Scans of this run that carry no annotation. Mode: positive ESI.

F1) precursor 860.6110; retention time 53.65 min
183.998 100
596.632 4
653.654 4
675.669 27
692.868 4
693.692 2
762.616 9
773.649 15
800.721 4
842.507 2

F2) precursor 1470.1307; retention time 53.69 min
734.947 100
735.692 66
736.530 25
737.611 3
748.681 11
749.658 13
750.648 4
917.684 4
918.719 6
1410.166 3

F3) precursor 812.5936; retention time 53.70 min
184.014 100
185.051 26
186.038 6
207.989 12
341.406 4
605.582 15
627.546 91
628.536 4
671.578 11
689.443 2
714.537 30
725.566 16
769.586 8
812.587 2

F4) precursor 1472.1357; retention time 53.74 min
125.000 5
184.073 100
185.077 22
186.077 12

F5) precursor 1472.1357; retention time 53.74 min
499.486 4
735.389 100
736.793 99
737.739 42
738.772 31
749.624 4
750.753 48
920.733 11
1413.219 9
1422.043 8

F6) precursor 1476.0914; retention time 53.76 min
478.306 3
496.255 5
734.664 90
736.124 12
736.806 3
737.666 14
738.671 13
739.713 16
740.557 9
741.158 2
742.574 100
748.819 4
750.809 3
756.727 7
821.790 2
864.668 3
916.796 4
922.656 3
925.730 3
1415.136 3
1417.217 3
1469.606 4

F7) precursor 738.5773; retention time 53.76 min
125.000 4
184.073 100
185.077 40
186.077 40
187.081 9

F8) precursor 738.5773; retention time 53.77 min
184.078 100
185.021 40
186.047 23
187.043 9
399.436 4
497.280 3

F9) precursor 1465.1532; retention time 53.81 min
731.677 38
734.750 81
748.908 4
815.645 6
816.894 11
917.726 100
918.406 4

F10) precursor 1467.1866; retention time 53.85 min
367.977 4
714.635 2
731.718 48
732.769 67
733.531 10
734.679 77
735.605 57
736.656 9
746.571 9
748.437 6
749.523 21
917.850 100
918.778 67
919.840 38
1407.255 4

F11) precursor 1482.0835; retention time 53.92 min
734.801 93
735.860 67
736.645 15
737.810 5
744.701 14
746.687 75
747.794 38
748.729 49
749.772 100
750.782 7
751.911 16
760.683 9
762.902 12
763.650 7
818.884 7
930.698 12
1098.880 4
1231.029 19
1299.268 9
1423.241 12
1465.239 14
1471.446 10

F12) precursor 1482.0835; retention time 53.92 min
104.107 7
109.888 5
124.999 10
184.073 100
185.076 10
198.088 12
216.088 6
367.056 5
437.005 5
586.346 5
603.891 5
795.331 6
827.670 7
941.042 6
1191.600 8
1262.502 7
1268.253 9
1297.911 19
1336.603 6
1403.473 12
1457.492 10
1462.915 5

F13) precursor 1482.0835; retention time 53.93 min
553.563 10
734.715 71
735.710 55
736.716 30
744.901 8
745.698 21
746.627 50
747.825 88
748.697 40
749.650 25
761.243 19
918.773 24
919.673 14
931.723 17
985.408 15
986.575 18
1103.642 8
1114.586 100
1115.666 14
1422.084 18
1468.280 12
1469.321 20

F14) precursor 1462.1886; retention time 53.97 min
731.685 100
732.722 5
733.543 3
734.691 2
745.758 14
835.022 4
855.949 4
914.795 72

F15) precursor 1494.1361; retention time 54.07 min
732.663 4
733.856 4
734.645 83
748.668 13
760.633 100
761.642 8
762.646 3
774.733 16
917.645 6
943.698 9
944.732 6
945.785 6
1435.165 6

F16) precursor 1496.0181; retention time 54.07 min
734.645 53
735.676 100
736.671 64
737.717 16
748.666 18
749.625 19
750.730 11
760.690 44
761.673 86
762.665 86
763.648 20
774.770 9
775.702 16
776.702 13
917.739 3
918.770 6
919.707 5
943.794 4
944.826 8
945.749 7
1437.191 8
1438.206 5

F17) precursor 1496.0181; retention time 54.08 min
734.666 81
735.675 90
736.643 13
748.693 13
749.674 15
750.666 3
760.682 89
761.660 100
762.663 17
774.691 13
775.681 12
776.655 3
917.706 4
918.692 6
943.728 4
944.708 7
1436.177 8
1437.238 3

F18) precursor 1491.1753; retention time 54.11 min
571.729 3
573.660 6
697.663 13
698.747 4
731.704 57
746.009 3
756.627 78
757.770 19
760.653 67
761.496 3
774.819 13
943.722 100
1217.322 3
1468.229 3

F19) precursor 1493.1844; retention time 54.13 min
731.661 42
732.693 37
733.713 8
745.647 3
746.729 2
760.660 51
761.665 66
762.803 10
774.744 7
775.672 7
915.706 2
943.671 80
944.715 100
945.725 17

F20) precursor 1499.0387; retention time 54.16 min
125.000 5
184.073 100
185.077 22
186.077 12

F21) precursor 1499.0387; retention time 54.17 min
734.740 28
735.661 66
736.643 93
737.651 74
738.671 28
749.703 16
750.767 19
751.648 15
760.692 16
761.675 63
762.639 94
763.657 100
764.686 33
768.762 8
775.684 16
776.688 13
777.744 9
919.721 7
920.884 7
946.766 6
951.784 7
1439.250 18

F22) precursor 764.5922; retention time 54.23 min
125.000 4
184.073 100
185.077 43
186.077 44
187.081 11

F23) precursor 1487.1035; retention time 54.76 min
622.783 6
725.753 15
760.618 24
761.916 100
762.683 36
763.734 3
787.917 6
846.528 11
990.075 8
1388.130 21

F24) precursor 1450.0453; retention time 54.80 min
361.342 15
362.327 8
363.342 2
364.261 40
365.350 21
366.277 4
583.619 3
584.660 15
585.783 2
707.602 6
708.615 4
723.778 4
724.603 45
725.586 100
726.595 44
946.861 5
947.858 21
948.979 13

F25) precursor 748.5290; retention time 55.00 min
184.085 55
198.025 3
364.334 4
386.204 4
387.325 8
418.513 3
482.556 7
577.776 5
578.942 4
586.682 9
606.619 21
624.664 18
625.840 6
688.935 3
704.501 100
705.724 16
708.380 4
730.668 2

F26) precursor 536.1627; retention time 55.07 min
147.065 2
149.045 58
167.055 17
221.084 13
223.063 10
225.042 5
239.094 6
281.051 68
299.061 100
326.965 5
341.017 8
344.976 28
355.069 3
359.028 16
415.036 37

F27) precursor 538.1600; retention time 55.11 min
149.045 91
150.043 12
151.041 25
167.055 25
169.052 7
221.084 13
223.065 12
281.050 58
282.051 28
283.048 71
299.061 84
300.062 41
301.058 100
343.014 11
344.975 12
345.975 9
346.973 31
359.028 8
361.025 18
415.034 8
416.036 13
417.034 74

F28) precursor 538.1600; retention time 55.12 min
281.207 3
282.015 3
283.044 13
505.236 26
521.194 100
522.878 8

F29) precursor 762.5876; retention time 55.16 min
166.045 6
184.148 100
185.081 30
186.143 9
378.370 14
524.614 3
577.581 3
719.259 6

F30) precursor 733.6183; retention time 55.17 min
184.013 100
292.321 5
715.760 3

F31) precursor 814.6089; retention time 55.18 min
124.999 4
184.073 100
185.077 40
186.077 38
187.081 8

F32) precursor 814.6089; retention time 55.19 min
184.012 100
185.062 37
185.986 42
187.115 8
509.444 3
527.472 2
528.534 3
629.614 4
673.737 6

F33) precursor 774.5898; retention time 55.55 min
166.097 8
184.057 41
354.336 30
417.372 7
506.398 7
508.407 19
558.447 15
650.596 100
675.651 10
676.612 40

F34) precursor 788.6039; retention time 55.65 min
184.057 100
185.040 39
186.176 3
771.298 16

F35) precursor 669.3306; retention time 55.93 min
277.281 9
283.265 8
295.326 76
311.277 9
312.247 3
340.026 19
650.978 5
652.314 100

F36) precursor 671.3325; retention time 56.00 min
180.923 3
277.171 3
278.117 3
295.338 49
296.282 31
297.316 15
312.190 2
340.219 8
341.010 9
342.000 29
653.690 25
654.445 100

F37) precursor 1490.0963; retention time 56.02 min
603.593 86
604.731 100
605.719 10
744.812 19
746.280 59

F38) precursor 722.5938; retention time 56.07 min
183.992 100
185.016 19
603.659 4
625.606 4

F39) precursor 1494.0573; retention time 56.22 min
628.695 2
720.678 100
721.675 29
734.790 14
735.634 4
760.768 3
774.655 71
775.733 27
788.743 15
789.803 6
903.817 4
957.759 12
958.856 3
1435.244 5
1436.253 3

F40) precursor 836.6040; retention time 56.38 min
184.058 100
184.917 7
476.496 7
831.269 20

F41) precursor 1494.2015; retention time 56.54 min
746.713 99
747.670 100
748.600 14
760.660 18
761.681 18
762.721 3
929.695 8
930.734 11
1434.242 5

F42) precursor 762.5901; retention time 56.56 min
184.076 100
185.085 22
186.072 21
455.400 4
479.295 4
523.419 7
524.619 3
570.702 3
578.781 3
582.120 3
582.745 14
584.447 8
600.742 4
622.643 4
726.726 3

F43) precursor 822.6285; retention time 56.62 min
184.015 100
185.023 9
186.028 7
511.366 2
639.602 2
642.725 4
653.623 2
660.830 5
681.809 12
763.636 21
779.787 2
804.731 10

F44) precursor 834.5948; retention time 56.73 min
183.963 100
416.182 3
491.523 4
547.534 3
550.189 9
627.649 5
651.622 11
665.574 9
710.653 2
711.440 7
721.246 3
736.639 7
747.815 3
775.583 46
791.609 8
807.146 5
809.131 3
816.530 7

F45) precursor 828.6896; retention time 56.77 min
184.073 100
185.077 20
186.078 11
218.057 4
226.106 10
230.203 4
293.703 4
380.240 4
645.481 6
815.791 4

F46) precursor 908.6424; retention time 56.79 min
258.156 13
524.412 8
578.693 11
626.503 7
628.609 5
629.641 13
657.332 10
746.964 11
824.503 11
848.711 17
851.597 12
852.566 100
853.633 33
863.854 14
872.538 25
890.990 16

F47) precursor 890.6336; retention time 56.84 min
124.937 4
124.975 4
124.999 8
156.849 4
166.984 5
184.073 100
185.076 11
207.997 5
213.893 6
216.092 4
251.234 4
262.249 5
264.268 59
306.150 4
339.001 4
341.725 4
570.806 5
609.932 4
625.762 4
832.833 5

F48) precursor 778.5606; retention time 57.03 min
184.177 6
198.227 15
295.365 4
385.190 23
386.406 23
387.303 33
390.248 38
392.204 44
393.426 100
394.411 14
421.459 6
637.856 30
760.671 24

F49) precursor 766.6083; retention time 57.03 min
125.000 3
184.073 100
185.077 43
186.077 45
187.081 11
188.081 2

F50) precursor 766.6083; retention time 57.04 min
184.013 100
185.043 53
185.976 83
186.964 20
378.324 6
527.446 7
586.664 7
623.865 4
625.739 2
626.553 6
635.590 3
695.572 8
708.746 3
723.724 12
736.242 4
745.385 2

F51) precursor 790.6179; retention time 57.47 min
183.972 100
184.948 26
185.988 10

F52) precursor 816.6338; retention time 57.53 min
183.994 90
185.020 37
185.990 13
369.155 2
489.259 5
674.792 9
675.620 68
677.012 5
677.768 5
773.645 100

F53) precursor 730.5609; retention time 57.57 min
95.085 6
97.101 4
109.101 3
121.100 4
135.116 5
136.120 2
149.132 3
184.072 4
265.253 3
266.255 3
292.299 5
293.302 7
294.303 3
339.288 67
340.292 100
341.294 64
390.276 9
391.279 15
392.282 9

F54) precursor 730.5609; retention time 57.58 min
339.291 15
340.283 20
341.270 16
390.295 60
391.280 100
392.277 60
392.977 2
589.659 9
711.639 2
712.685 26

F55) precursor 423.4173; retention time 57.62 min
88.999 80
96.894 30
121.102 70
157.129 23
269.267 100
349.310 48

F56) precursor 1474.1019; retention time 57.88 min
362.438 9
391.698 11
392.331 37
393.315 12
579.670 78
580.754 100
581.772 42
612.678 7
613.354 7
720.529 14
721.647 69
722.596 16
735.742 6
736.973 7
752.588 22
753.657 98
754.650 78
970.881 6
971.985 26
972.833 8
1218.134 7
1414.903 7

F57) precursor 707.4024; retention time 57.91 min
184.090 18
322.042 24
333.298 18
351.381 100
371.024 5
441.284 3
563.620 3
565.686 9
587.658 3
609.602 9
690.280 67

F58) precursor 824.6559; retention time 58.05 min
184.077 5
644.771 100
662.727 74
744.355 10
767.670 10

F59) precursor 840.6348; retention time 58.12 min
184.040 100
185.061 10
535.482 2
556.214 3
654.557 2
655.482 5
764.797 4
797.472 3
822.872 2

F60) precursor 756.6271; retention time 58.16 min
365.283 3
366.355 3
389.254 3
390.294 7
391.262 7
392.295 6
576.725 5
594.699 3
613.618 10
614.624 28
615.615 100
697.522 4
737.733 2
738.680 31

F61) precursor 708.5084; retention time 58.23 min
440.205 3
495.264 23
496.267 49
551.327 33
552.330 100
607.389 14
608.392 75
664.455 20

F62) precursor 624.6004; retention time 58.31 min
146.099 5
155.151 3
157.070 5
185.015 5
216.158 6
245.179 6
261.208 8
263.270 4
264.328 50
266.291 6
269.184 8
295.058 4
327.375 14
367.260 9
403.287 4
451.401 16
550.698 6
566.518 16
567.141 10
568.620 5
596.973 4
606.660 100

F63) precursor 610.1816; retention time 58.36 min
149.045 20
167.055 5
221.084 31
225.042 3
239.094 16
266.998 3
268.978 2
281.051 16
285.009 40
299.061 23
344.976 7
355.069 100
400.984 13
415.036 9
418.995 9

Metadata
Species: Mus musculus
Instrument: LTQ Orbitrap Velos
Study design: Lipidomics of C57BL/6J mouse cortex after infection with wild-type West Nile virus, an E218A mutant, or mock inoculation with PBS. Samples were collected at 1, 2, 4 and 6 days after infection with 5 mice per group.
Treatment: wild-type West Nile virus
Material: brain cortex
Extract: MPLEx chloroform/methanol, lipid phase
Time: 2 days
Strain: C57BL/6J
Method: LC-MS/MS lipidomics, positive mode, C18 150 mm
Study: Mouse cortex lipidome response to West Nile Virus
